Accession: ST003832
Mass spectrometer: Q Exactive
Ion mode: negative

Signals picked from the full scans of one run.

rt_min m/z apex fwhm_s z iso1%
9.38 255.233 5.9e5 4 - -
9.38 73.029 5.6e5 9 - -
9.38 571.056 3.4e5 20 - -
9.38 421.080 2.9e5 4 - -
9.40 587.030 5.9e4 25 - -
9.42 386.114 9.6e4 26 - -
9.42 419.011 6.9e4 26 - -
9.42 292.068 5.4e4 10 - -
9.42 309.081 4.8e4 19 - -
9.43 157.015 6.0e5 12 - -
9.45 231.063 4.2e4 23 - -
9.47 572.059 6.1e4 16 - -
9.47 307.048 5.1e4 6 - -
9.47 317.016 4.9e4 19 - -
9.47 279.054 4.9e4 6 - -
9.48 437.021 5.9e5 9 - -
9.48 361.059 4.1e5 4 1 11
9.48 381.026 3.5e5 4 - -
9.48 536.078 2.4e5 4 - -
9.48 456.091 2.3e5 4 - -
9.50 565.038 1.5e5 22 - -
9.50 452.981 5.3e4 12 - -
9.50 379.070 4.9e4 13 - -
9.50 579.043 4.4e4 17 - -
9.50 348.064 5.6e5 13 - -
9.50 161.046 5.3e5 13 - -
9.50 557.059 3.4e5 4 - -
9.50 454.090 2.9e5 4 - -
9.50 228.999 2.8e5 4 - -
9.50 550.060 2.6e5 22 - -
9.50 440.074 2.6e5 4 - -
9.52 534.080 9.4e4 28 - -
9.52 682.134 4.7e4 12 - -
9.53 346.047 3.2e5 12 - -
9.55 412.064 5.2e4 9 - -
9.55 367.070 3.7e5 3 - -
9.55 233.030 2.5e5 4 - -
9.57 254.992 8.3e4 10 - -
9.57 391.085 5.7e4 9 - -
9.58 373.029 3.5e5 9 - -
